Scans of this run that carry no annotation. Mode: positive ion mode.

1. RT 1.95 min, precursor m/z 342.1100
msms = [(93.0290,103),(134.0574,134),(155.9977,97),(156.0103,108),(163.0743,116),(198.0221,185),(214.1210,97),(232.0429,82),(261.0659,111),(283.1157,95),(291.0695,116),(319.1913,92),(323.0695,90),(342.1113,999)]

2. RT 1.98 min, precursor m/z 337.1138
msms = [(112.0492,500),(144.0489,462),(158.0080,462),(159.0063,500),(163.0390,610),(206.1151,999),(209.0013,481),(248.8953,703),(266.0880,500),(280.1220,536),(286.0207,481),(317.2302,481),(328.6546,573),(334.8445,555)]

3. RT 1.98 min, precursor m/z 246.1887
msms = [(86.0960,999),(87.1001,143),(98.9701,58),(131.0016,68),(132.0957,80),(188.0954,73),(193.0870,129),(212.1354,61),(218.1340,70),(223.0426,65),(231.1415,65),(234.9922,85),(235.0686,53),(246.1862,133)]

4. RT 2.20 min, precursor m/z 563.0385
msms = [(140.0692,63),(156.0093,73),(167.0783,64),(212.8285,59),(271.0312,115),(291.1458,83),(293.0125,999),(294.0151,130),(311.0228,100),(345.0027,71),(475.8895,61),(481.7527,64),(545.1633,59),(561.2853,64)]

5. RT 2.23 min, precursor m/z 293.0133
msms = [(146.0586,87),(184.0223,72),(195.0177,82),(217.9784,87),(219.0163,72),(222.9005,77),(229.1059,89),(233.0529,82),(240.0531,62),(259.1206,72),(278.7697,74),(291.1422,284),(291.1971,69),(293.0111,999)]

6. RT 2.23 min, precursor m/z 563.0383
msms = [(156.0103,82),(165.0878,27),(220.0845,31),(271.0320,126),(292.9398,29),(293.0130,999),(294.0140,126),(295.0073,97),(311.0291,120),(312.0438,34),(386.0398,42),(397.3703,45),(456.5284,28),(480.1307,30)]

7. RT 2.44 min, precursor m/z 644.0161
msms = [(255.1183,89),(290.9834,93),(291.1111,89),(370.9400,83),(377.9869,96),(393.9739,103),(405.4049,93),(443.9885,83),(445.6976,89),(455.1795,119),(477.5087,99),(477.9877,106),(524.4010,116),(644.0147,999)]

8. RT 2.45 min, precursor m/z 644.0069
msms = [(151.1133,81),(155.0791,78),(221.0234,72),(233.1395,86),(259.0793,72),(352.2423,72),(379.0550,112),(494.3161,81),(515.7224,98),(520.3663,86),(586.3355,115),(602.0223,121),(641.5045,78),(644.0095,999)]

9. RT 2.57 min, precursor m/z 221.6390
msms = [(84.0801,25),(107.0482,999),(108.0508,74),(121.0627,45),(133.0790,22),(139.0963,21),(149.0594,84),(165.0473,25),(166.0513,23),(206.1179,309),(207.1197,75)]

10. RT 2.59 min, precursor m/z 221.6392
msms = [(100.0571,23),(100.0715,29),(107.0494,999),(108.0523,60),(112.1155,45),(121.0605,81),(139.0933,28),(149.0602,44),(174.0176,28),(176.1092,25),(199.0034,26),(206.1167,425),(206.8216,24),(207.1174,28)]

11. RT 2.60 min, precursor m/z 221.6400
msms = [(105.0445,47),(107.0489,999),(108.0519,65),(121.0659,121),(124.0747,47),(139.0990,57),(149.0597,59),(158.9739,43),(162.0415,41),(186.0157,49),(199.0662,49),(205.9992,43),(206.1166,545),(207.1174,144)]

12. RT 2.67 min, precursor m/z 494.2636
msms = [(143.9847,52),(173.1261,51),(186.1123,54),(201.0097,52),(288.9396,59),(363.9740,52),(372.9795,49),(398.0844,70),(430.1141,64),(457.1689,57),(475.5689,62),(491.2172,62),(492.7498,64),(494.2628,999)]

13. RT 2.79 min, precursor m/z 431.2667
msms = [(120.0797,62),(127.0628,40),(161.1018,40),(175.1229,53),(207.1077,58),(210.0219,40),(306.1851,58),(307.1889,217),(331.0642,42),(357.0059,40),(407.8708,51),(411.2505,44),(429.1885,47),(431.2634,999)]

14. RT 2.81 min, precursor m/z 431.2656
msms = [(112.0739,42),(149.1045,53),(166.0844,44),(168.1039,51),(176.1335,45),(193.0971,58),(217.0449,37),(221.1289,47),(248.1519,36),(307.1909,239),(308.1949,46),(388.8442,38),(429.1673,39),(431.2646,999)]

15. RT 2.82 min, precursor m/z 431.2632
msms = [(116.0639,50),(195.1122,98),(203.1531,61),(204.1554,51),(215.0277,48),(243.0626,48),(266.9571,52),(268.1380,55),(306.1809,62),(307.1875,283),(308.1911,106),(372.9859,48),(396.4369,52),(431.2625,999)]

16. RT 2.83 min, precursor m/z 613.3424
msms = [(120.0792,105),(132.0464,89),(202.9682,108),(213.0989,102),(319.0487,99),(413.3361,99),(428.9544,92),(433.1468,111),(472.8946,92),(474.9825,108),(556.5799,165),(581.2289,102),(610.2705,95),(613.3436,999)]

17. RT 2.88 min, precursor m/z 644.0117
msms = [(122.0417,104),(218.9717,93),(230.1597,98),(363.6971,124),(384.3028,90),(405.2006,87),(442.0826,93),(456.5421,107),(458.1729,90),(505.7248,90),(519.5687,93),(562.5012,84),(642.3495,152),(644.0107,999)]

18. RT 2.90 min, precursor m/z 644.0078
msms = [(142.0305,106),(149.0553,90),(164.0713,144),(183.1251,90),(297.0434,138),(324.1160,90),(351.0758,109),(375.9134,102),(419.9656,93),(480.3416,106),(546.8398,93),(624.7922,93),(641.0126,99),(644.0146,999)]

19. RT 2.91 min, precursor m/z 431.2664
msms = [(149.0600,57),(193.1021,80),(194.1040,52),(195.1092,57),(235.1470,49),(261.1819,45),(262.1927,55),(263.0528,47),(306.1563,52),(307.1982,265),(308.1867,139),(339.2183,55),(390.6825,53),(431.2656,999)]

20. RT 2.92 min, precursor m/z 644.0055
msms = [(184.9368,116),(214.0678,100),(348.0956,154),(367.8020,87),(373.9617,103),(413.2325,96),(443.1924,106),(523.0817,90),(538.3860,122),(562.2287,93),(564.9299,87),(583.2944,145),(640.3798,119),(644.0147,999)]

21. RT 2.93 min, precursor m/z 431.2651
msms = [(134.0950,39),(166.1209,38),(176.0954,44),(180.1094,62),(195.1147,120),(203.1540,60),(221.1278,44),(248.1593,44),(307.1905,282),(308.1868,66),(358.9553,54),(376.1474,46),(407.1810,41),(431.2638,999)]

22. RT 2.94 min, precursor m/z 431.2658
msms = [(86.0978,69),(166.0826,61),(171.0096,56),(171.1163,58),(175.0170,52),(291.1869,56),(301.1371,61),(303.1299,58),(307.1877,198),(308.1953,103),(326.2003,61),(389.0706,54),(408.1520,54),(431.2617,999)]

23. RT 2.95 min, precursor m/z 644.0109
msms = [(196.9880,142),(260.1709,110),(356.9102,104),(378.9766,120),(391.0849,126),(478.1923,101),(518.5374,104),(518.7756,120),(539.4670,107),(575.0657,104),(600.3303,145),(622.0519,151),(641.0114,176),(644.0098,999)]

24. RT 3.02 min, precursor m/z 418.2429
msms = [(166.0891,267),(179.0980,177),(193.0965,411),(199.0986,132),(201.1174,140),(205.0907,148),(248.0153,144),(251.9579,136),(286.9302,127),(294.1573,999),(295.1601,387),(313.1613,127),(363.6869,144),(400.1687,132)]

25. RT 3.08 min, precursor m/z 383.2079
msms = [(121.0649,86),(149.0544,116),(186.1042,63),(199.0856,81),(200.1200,87),(214.0663,68),(219.0326,68),(220.1317,999),(221.1338,143),(237.1656,269),(258.1215,96),(259.1314,770),(260.1299,248),(383.2083,513)]

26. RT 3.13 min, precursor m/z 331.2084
msms = [(124.0938,73),(149.0591,219),(152.0710,50),(182.1897,62),(220.1517,104),(222.9412,62),(243.0915,58),(244.1587,54),(303.2026,60),(305.1124,73),(311.0498,58),(312.1104,54),(329.1942,142),(331.2104,999)]

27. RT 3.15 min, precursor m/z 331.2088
msms = [(86.0964,59),(149.0578,183),(150.0623,30),(191.0213,30),(227.2059,31),(267.0114,34),(287.0523,30),(296.9362,42),(308.0139,41),(311.1331,30),(329.0880,39),(329.1639,59),(329.1950,121),(331.2076,999)]

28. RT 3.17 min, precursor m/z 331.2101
msms = [(79.0248,37),(84.0862,43),(149.0582,140),(152.9317,44),(158.9938,43),(165.0677,44),(207.1327,37),(235.1251,39),(259.0719,39),(310.0659,42),(321.1479,46),(329.0968,51),(329.1927,117),(331.2108,999)]

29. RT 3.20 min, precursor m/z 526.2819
msms = [(140.0686,999),(141.0724,99),(255.2251,62),(263.0535,63),(272.7138,53),(375.1157,57),(410.3001,146),(412.3090,71),(422.3887,63),(430.3368,57),(508.2739,110),(510.2825,92),(524.2708,69),(526.2874,179)]

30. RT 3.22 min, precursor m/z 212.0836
msms = [(84.9577,42),(121.0665,99),(143.9975,37),(147.0610,40),(148.0751,64),(156.0674,127),(177.0300,36),(186.0222,78),(187.0060,83),(203.0826,63),(203.2352,46),(204.0342,64),(205.0150,83),(212.0840,999)]

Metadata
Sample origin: Homo sapiens
Mass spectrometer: impact
Study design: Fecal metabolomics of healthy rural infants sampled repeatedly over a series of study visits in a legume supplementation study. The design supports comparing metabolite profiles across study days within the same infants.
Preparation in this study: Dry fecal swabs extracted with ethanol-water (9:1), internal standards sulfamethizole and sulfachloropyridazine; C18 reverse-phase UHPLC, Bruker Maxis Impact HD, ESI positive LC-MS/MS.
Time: day 6
Clinical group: healthy
Extract: ethanol-water (9:1)
Material: feces
Method: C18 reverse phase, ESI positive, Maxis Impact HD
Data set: Malawi Legume Study
Accession: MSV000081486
